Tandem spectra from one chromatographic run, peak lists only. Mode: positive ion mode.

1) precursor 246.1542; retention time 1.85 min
84.9979 100
140.0455 37
105.0422 12
246.1526 11
144.0785 8
187.0771 7
86.0017 6
144.0569 6
136.0520 5
86.0655 4
192.0463 4
217.0759 4

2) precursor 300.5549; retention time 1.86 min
185.0788 100
254.0661 71
171.0685 69
242.0412 56
298.0329 53
200.0988 51
125.9988 42
170.0536 30
272.0523 30
158.0937 27
149.0006 22
186.0815 22
270.0406 21
128.0441 18
229.0702 18
88.0817 17
105.0415 17
157.0503 16
176.9965 15
253.0321 14
150.0070 14
127.0036 14

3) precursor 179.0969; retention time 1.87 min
179.0967 100
151.0988 37
110.0321 36
151.0638 28
136.0502 17
134.0728 13
123.0652 10
177.0986 8
150.0642 7
120.0526 5
177.1164 5
70.0323 4
82.0350 4
80.0177 3
106.0354 3
122.0683 3
122.0488 3
132.0352 3
160.0639 3
137.0793 3
149.0816 3
117.0353 3

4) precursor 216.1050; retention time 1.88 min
128.0085 100
100.0107 98
170.0962 65
216.1045 31
81.9984 24
169.0551 20
140.0463 11
146.0461 10
171.1004 10
142.0995 9
72.0122 9
88.0826 7
100.9953 6
105.0413 5
157.0564 5
146.0211 5
171.0659 4
168.0608 4

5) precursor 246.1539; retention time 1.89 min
84.9975 100
140.0455 21
105.0419 11
144.0790 10
246.1541 9
130.0404 9
217.0790 9
70.0326 7
110.0437 7
187.0759 7
136.0508 5
144.0585 4
172.1116 4
229.1140 4

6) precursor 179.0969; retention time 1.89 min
179.0970 100
151.1006 47
110.0328 31
151.0635 23
136.0506 18
123.0652 16
134.0698 11
177.0999 10
177.1154 8
150.0684 7
149.0829 6
152.1042 6
122.0697 5
106.0369 5
70.0310 5
162.0724 4
160.0733 3
161.0860 3
135.0661 3
111.0357 3
123.0291 3
124.0488 3

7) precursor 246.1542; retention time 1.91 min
84.9977 100
105.0414 18
140.0459 17
144.0791 10
246.1551 9
130.0377 9
217.0815 8
84.0507 8
187.0732 7
188.0518 7
172.0695 5
200.0924 5
98.0293 5
201.0589 5
88.0822 4
173.9643 4
110.0439 4
144.0587 4
200.0489 4

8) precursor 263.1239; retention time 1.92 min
120.0541 100
170.0380 67
116.0442 29
188.0507 20
142.0406 19
171.0424 13
103.0265 10
105.0420 9
121.0584 9
179.0971 9
70.0325 7
159.0685 5
110.0445 4
189.0546 4
188.9914 4

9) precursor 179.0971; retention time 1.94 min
179.0963 100
151.0999 43
151.0627 37
110.0330 34
136.0500 18
70.0331 14
134.0717 11
123.0677 10
150.0693 10
162.0674 9
122.0716 9
177.1179 7
133.0523 6
149.0831 5
108.0527 5
82.0336 5
94.0343 5
120.0530 5
122.0567 4
152.0663 4
135.0661 3
152.1012 3

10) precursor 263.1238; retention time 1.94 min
120.0538 100
170.0384 45
116.0437 30
142.0413 15
188.0506 14
103.0259 13
105.0418 10
188.9927 9
179.0970 8
121.0558 8
70.0327 8
145.0524 5

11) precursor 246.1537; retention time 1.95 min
84.9976 100
105.0420 31
136.0488 18
140.0457 16
246.1550 11
172.1114 10
144.0776 9
176.1000 9
200.0972 8
162.0396 8
217.0779 8
146.0737 8
127.0074 8
189.0861 7
187.0801 7
200.0599 7
129.0769 7
134.0703 7
199.1022 7
98.0318 6
171.0702 6
93.0157 6

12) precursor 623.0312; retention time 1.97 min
623.0325 100
540.0034 89
477.9839 35
558.0174 30
455.9814 18
475.9874 17
393.9635 17
413.9695 14
415.9660 12
541.0032 9
331.9416 8
351.9503 6
395.9583 6
457.9779 6
478.9822 5
289.9288 4

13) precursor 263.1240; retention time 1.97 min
120.0542 100
116.0430 27
170.0378 20
103.0260 9
105.0415 9
121.0568 7
70.0329 7
188.0502 6
261.1484 6
179.0984 6
84.9982 5
142.0425 4

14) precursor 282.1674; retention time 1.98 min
236.1588 100
110.0442 11
282.1679 11
221.1473 11
237.1503 9
213.1051 8
238.0688 6
84.9974 5
105.0412 4
218.1485 4

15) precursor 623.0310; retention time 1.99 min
623.0322 100
540.0025 91
477.9839 39
558.0148 32
393.9619 24
475.9900 17
455.9831 17
413.9696 15
415.9641 14
331.9415 11
541.0065 9
351.9510 7
457.9769 7
291.9259 5
309.9409 5
333.9384 4

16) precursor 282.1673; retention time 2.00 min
236.1583 100
110.0436 13
237.1620 13
282.1676 13
213.1042 9
84.9979 9
238.0684 8
221.1457 7
105.0414 7
165.0814 6
209.1457 6
188.9902 5
222.1516 4
263.1602 4
91.0236 4

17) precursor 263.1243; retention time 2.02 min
120.0542 100
116.0437 24
103.0261 11
121.0563 7
170.0369 6
70.0319 5
216.9869 5
188.9915 5
93.0401 5
105.0419 4

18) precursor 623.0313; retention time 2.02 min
623.0322 100
540.0024 77
477.9855 27
558.0147 25
393.9623 18
455.9821 13
475.9909 13
415.9636 10
331.9436 9
541.0048 9
413.9695 8
457.9790 5
351.9492 5
333.9402 4
289.9321 4
125.9662 4

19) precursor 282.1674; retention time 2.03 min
236.1590 100
110.0441 15
282.1664 11
84.9981 10
237.1588 9
213.1055 8
221.1456 7
238.0702 6
165.0797 6
127.0851 5
263.1636 5
209.1449 5
188.9907 5
216.9876 4

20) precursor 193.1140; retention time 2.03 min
193.1138 100
105.0414 56
150.0905 55
178.0869 42
149.0851 29
162.0926 25
165.0780 20
150.0631 15
123.0650 11
161.0835 11
106.0386 9
149.0493 9
191.1345 9
163.1002 8
191.0972 7
103.0259 7
148.0531 7
135.0267 6
177.0796 6
135.0670 6
151.9843 6
96.0387 5

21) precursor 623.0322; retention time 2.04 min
623.0318 100
540.0048 89
477.9868 36
558.0135 31
393.9611 21
475.9873 19
455.9803 17
415.9642 12
331.9418 11
413.9701 11
541.0063 8
351.9499 8
457.9788 8
289.9287 6
395.9573 5
269.9238 4
291.9226 4
349.9528 4
287.9313 4

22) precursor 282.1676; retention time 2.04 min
236.1594 100
282.1667 14
110.0425 12
237.1605 12
213.1035 11
221.1455 8
165.0797 6
84.9974 6
238.0692 5
209.1455 5
263.1598 5
152.0705 4
105.0423 4
99.0511 4

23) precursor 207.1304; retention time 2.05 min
105.0413 100
190.1021 18
165.0435 12
103.0250 9
118.0394 8
106.0447 8
146.0360 7
207.1310 6
144.0550 5

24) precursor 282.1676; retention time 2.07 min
236.1591 100
110.0436 15
282.1680 12
213.1053 11
237.1603 10
221.1467 9
209.1461 7
238.0691 6
84.9978 5
95.0315 5
216.9899 5
165.0810 4
133.0500 4
188.9904 4

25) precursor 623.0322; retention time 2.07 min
623.0312 100
540.0031 91
477.9844 34
558.0146 27
393.9627 19
475.9878 15
413.9703 14
455.9817 13
415.9656 12
541.0055 10
351.9509 8
331.9441 6
289.9293 5
457.9770 5
478.9837 5
290.9143 4

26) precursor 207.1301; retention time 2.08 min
105.0415 100
190.1023 33
103.0257 10
118.0385 9
106.0462 9
207.1298 7
79.0227 7
147.0330 5
165.0454 5
146.0358 5
120.0535 5
77.0074 5
191.1036 4

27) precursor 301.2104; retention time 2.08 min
158.0946 100
128.0450 80
272.0515 73
226.0414 34
254.0407 30
130.0730 27
100.0467 25
84.0499 24
175.0980 22
157.0548 21
158.0686 18
98.0661 18
105.0409 16
137.0347 16
273.0583 16
299.1752 15
204.0451 14
301.2112 14
130.0389 13
286.1302 12
216.1046 12
116.0450 11

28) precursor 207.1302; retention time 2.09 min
105.0418 100
190.1020 16
103.0260 14
146.0356 9
165.0429 8
118.0376 7
79.0222 6
106.0441 6
77.0078 5
130.0395 4
120.0545 4
144.0548 4

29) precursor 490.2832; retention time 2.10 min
129.0765 100
260.1820 20
490.2796 19
230.1330 15
185.0773 15
130.0786 14
84.0510 12
281.1450 8
323.1586 8
212.1202 8
213.0679 7
84.0139 7
231.1346 6
110.0419 6
127.0051 6
186.0813 5
102.0258 5
243.1262 5
155.0587 5
116.0443 5
195.0644 5
377.2044 4

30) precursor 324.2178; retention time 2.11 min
247.1282 100
265.1384 71
237.1431 55
235.0021 25
211.1256 21
139.0253 18
280.2357 17
248.1335 16
188.9938 16
221.1487 16
121.0132 16
129.0774 16
216.9894 14
84.0510 14
219.1313 14
265.1798 13
149.0492 12
203.1331 12
177.0441 11
130.0401 11
70.0331 11
253.0096 11

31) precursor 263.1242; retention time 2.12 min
120.0543 100
116.0441 23
103.0258 11
70.0328 7
121.0570 5

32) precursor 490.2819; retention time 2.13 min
129.0769 100
490.2833 34
260.1821 29
230.1332 21
84.0500 19
361.2361 10
212.1199 10
323.1582 9
243.1535 9
281.1457 7
147.0895 7
341.1703 7
185.0767 7
213.1046 6
130.0818 6
110.0439 6
185.1076 6
231.1335 6
74.0289 5
175.0984 5
213.0693 5
156.0553 5

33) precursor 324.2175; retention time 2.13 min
247.1290 100
265.1411 80
237.1431 51
216.9883 34
188.9921 34
234.9988 33
211.1278 26
129.0761 25
221.1474 25
139.0283 24
203.1346 21
110.0428 20
248.1290 19
105.0422 18
177.0446 17
127.0855 15
121.0146 14
219.1314 14
136.0508 13
266.1481 13
265.2133 12
84.0501 12

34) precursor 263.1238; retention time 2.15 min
120.0541 100
116.0433 25
103.0256 15
121.0573 6
70.0323 5

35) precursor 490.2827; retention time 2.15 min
129.0764 100
230.1327 27
490.2820 25
84.0499 23
260.1830 18
185.0765 14
323.1580 12
213.0664 10
212.1220 10
86.0659 8
127.0068 6
261.1841 6
130.0240 6
130.0810 6
155.0934 5
281.1455 5
110.0438 5
251.1222 5
186.0950 5
341.1720 5
361.2379 5
159.0694 5

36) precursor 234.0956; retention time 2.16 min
105.0418 100
234.0954 10
106.0461 10
103.0267 10
148.0877 9
134.0709 8
188.9915 6
216.9868 6
187.1029 5
121.0009 5
191.1359 5

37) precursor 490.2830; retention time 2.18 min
129.0764 100
230.1323 23
490.2823 21
84.0503 14
260.1819 11
323.1602 9
212.1202 9
281.1479 7
213.0674 7
130.0786 6
185.0763 5
110.0422 5
243.1554 4
74.0280 4

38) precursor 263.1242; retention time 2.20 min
120.0542 100
116.0434 26
103.0256 12
121.0572 8
70.0327 7

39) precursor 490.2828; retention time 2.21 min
129.0766 100
230.1327 22
490.2810 21
260.1820 16
84.0501 14
323.1591 10
212.1220 9
130.0799 8
281.1462 7
213.0691 7
243.1551 7
185.0753 5
377.1927 5
472.2692 5
361.2336 4

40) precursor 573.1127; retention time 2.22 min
314.0675 100
185.0169 73
296.0579 57
360.0757 54
129.0769 50
571.3186 50
268.0591 41
185.0760 31
231.0262 28
116.0441 27
186.0838 25
86.0652 24
527.1009 21
425.0681 21
315.0701 20
201.1051 18
173.1061 17
230.0925 17
84.0121 16
110.0423 16
213.1064 15
509.0927 15

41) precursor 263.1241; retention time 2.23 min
120.0542 100
116.0436 24
103.0258 11
121.0580 7
70.0323 6

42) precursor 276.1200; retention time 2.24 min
258.1084 100
214.1156 79
230.1118 38
70.0323 34
215.1016 25
197.0891 24
276.1204 23
260.1599 18
259.1117 15
105.0422 15
170.0751 14
212.1000 10
243.1311 8
110.0426 7
216.1321 7
256.1275 7
198.0703 7
129.0752 6
185.0810 6
274.1406 6
274.1762 6
178.0284 5

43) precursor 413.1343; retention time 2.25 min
136.0370 100
162.0186 77
281.0853 38
234.0955 22
152.0325 15
185.0781 11
105.0419 11
208.0426 10
129.0760 8
163.0206 8
190.1034 8
110.0433 7
137.0405 7
329.1381 4
186.0686 4
235.0974 4

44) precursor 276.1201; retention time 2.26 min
258.1083 100
214.1156 89
215.0995 59
230.1126 42
70.0325 33
197.0873 27
276.1201 26
260.1599 24
259.1117 14
243.1341 14
170.0746 13
274.1755 13
143.0610 11
216.1298 10
84.0492 10
256.1278 10
110.0434 10
212.1000 8
188.0872 8
105.0415 8
129.0774 8
231.1145 7

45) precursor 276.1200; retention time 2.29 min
215.1001 100
258.1086 58
260.1616 45
214.1150 39
243.1326 36
70.0328 21
230.1108 21
84.0502 17
197.0892 17
216.1318 16
105.0417 16
276.1209 13
159.0581 12
110.0438 12
216.1032 12
274.1784 12
178.0295 11
274.1369 10
256.1272 10
129.0770 10
170.0744 9
229.0799 8

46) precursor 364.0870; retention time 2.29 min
261.0177 100
262.0208 13
320.0953 13
263.0149 5
129.0765 4

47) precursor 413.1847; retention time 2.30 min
152.0329 100
234.0962 77
129.0765 50
110.0435 39
105.0408 35
208.0421 34
185.0777 31
190.1027 27
84.0499 26
70.0320 25
116.0429 23
86.0664 22
186.0661 22
235.0993 21
129.0408 20
169.1111 17
130.0246 16
153.0345 15
238.0559 15
136.0503 14
141.0405 13
120.0554 12

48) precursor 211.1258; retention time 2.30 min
211.1250 100
112.0480 92
155.0948 53
166.0645 40
148.0519 37
177.0806 37
97.0473 35
150.0671 32
149.0837 27
193.1126 25
141.0412 21
194.0609 18
141.0784 16
166.1018 15
100.0464 14
153.1140 14
84.0501 12
110.0419 11
105.0423 11
149.0574 11
95.0271 11
136.0503 10

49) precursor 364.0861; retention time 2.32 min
261.0178 100
262.0205 16
320.0944 15
162.0325 11
163.0406 6
263.0156 6
129.0757 5
159.0689 5
185.0775 4

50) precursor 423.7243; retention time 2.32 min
389.1630 100
166.0498 97
129.0767 71
264.1072 69
341.1391 66
185.0754 46
110.0428 41
215.0836 35
203.0838 31
213.1044 31
84.0494 30
263.1257 26
86.0657 25
116.0440 25
140.0466 23
187.0885 23
286.1281 22
70.0332 22
186.0835 22
218.1314 22
130.0243 21
120.0548 19

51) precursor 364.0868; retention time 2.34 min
261.0179 100
262.0213 14
320.0946 12
162.0322 5
163.0411 5
263.0155 4
185.0778 4

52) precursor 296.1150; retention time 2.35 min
272.0517 100
254.0419 62
185.0780 44
161.0247 40
233.1117 39
205.1132 33
219.0039 31
195.1302 24
226.0442 23
216.0840 22
209.1086 22
120.0542 22
228.1095 20
237.0167 19
195.0476 19
186.0852 17
234.0945 15
242.1079 14
294.1678 14
110.0441 14
264.1048 13
251.1970 12

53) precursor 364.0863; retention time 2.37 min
261.0179 100
320.0946 14
262.0209 12
263.0160 5

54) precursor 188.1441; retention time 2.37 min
105.0418 100
144.0215 17
74.0283 17
106.0460 14
170.0058 14
115.0277 11
116.0214 9
118.0373 9
103.0244 9
130.0376 8
146.0361 8
77.0074 8
143.0473 7
144.0577 7
160.0532 6
145.0278 5
79.0235 5
172.0756 5
84.0489 4
131.0467 4

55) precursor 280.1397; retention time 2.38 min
263.1605 100
84.9980 87
91.0250 29
280.1396 21
264.1631 16
105.0423 16
120.0536 14
84.0501 14
161.0834 13
144.0784 12
110.0444 11
140.0476 11
136.0517 11
129.0762 11
235.1627 10
217.1516 10
222.0847 9
234.0938 9
70.0331 9
245.1497 8
179.0608 8
236.0573 8

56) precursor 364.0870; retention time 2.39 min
261.0179 100
262.0212 13
320.0948 12
263.0153 5

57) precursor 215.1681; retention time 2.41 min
156.1155 100
86.0294 22
128.0555 11
105.0426 5

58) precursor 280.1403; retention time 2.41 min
84.9981 100
263.1614 72
280.1415 30
91.0230 29
224.0317 26
140.0458 20
105.0414 19
130.0378 14
110.0447 14
84.0498 14
264.1658 13
120.0544 13
136.0504 13
195.0643 11
234.0955 10
185.0754 10
157.0543 10
159.0686 10
217.1530 10
265.1399 9
236.1604 9
139.0630 9

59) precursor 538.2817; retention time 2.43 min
187.1240 100
159.0540 93
131.0563 88
260.1097 82
242.0975 57
404.2440 34
215.1207 33
327.1917 33
129.0769 30
355.1885 27
529.2719 24
86.0657 24
310.1647 22
371.1474 19
450.2398 18
214.1020 18
440.1716 18
110.0438 18
353.1374 17
169.1118 16
213.1046 16
529.7758 16

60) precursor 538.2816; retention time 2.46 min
213.1048 100
129.0775 65
185.0769 50
310.1653 49
242.0968 45
159.0534 45
187.1231 45
536.2682 43
260.1105 35
169.1113 31
110.0436 30
84.0500 29
131.0547 29
423.1812 28
116.0434 26
70.0330 26
86.0663 25
197.1086 25
215.1196 24
120.0551 23
263.1257 23
409.1313 22

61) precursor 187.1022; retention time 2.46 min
105.0417 100
103.0260 25
79.0228 12
187.1030 12
170.0049 12
77.0066 5
144.0202 5
106.0462 4
105.0181 4

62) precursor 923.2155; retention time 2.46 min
923.2138 100
905.1976 27
791.1658 22
773.1553 15
373.0474 14
906.2068 11
327.0383 10
374.0479 10
186.0847 9
920.4774 9
919.4776 9
921.4703 7
250.9978 7
185.0755 7
133.0249 7
263.1231 6
907.2059 5
129.0781 5
920.3973 5
792.1714 5
355.0309 5
774.1627 4

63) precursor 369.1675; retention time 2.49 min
281.1830 100
178.1382 88
222.1310 81
136.0872 71
178.1140 54
122.0450 46
237.1903 46
110.0428 41
129.0759 39
264.1544 28
112.0587 26
185.0768 23
70.0323 22
271.0466 22
220.1628 20
105.0424 19
221.0856 19
86.0657 19
84.0500 18
138.1031 17
266.1292 17
223.1358 17

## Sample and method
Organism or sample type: Xerocomus spadiceus
Acquired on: impact HD
Study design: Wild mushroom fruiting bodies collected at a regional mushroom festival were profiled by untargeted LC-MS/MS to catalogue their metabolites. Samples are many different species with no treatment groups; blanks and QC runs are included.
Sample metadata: setting: wild collected, mushroom festival, rural; extract: methanol; material: mushroom fruiting body tissue
Dataset: Mount Pisgah Mushrooms 2019 Samples
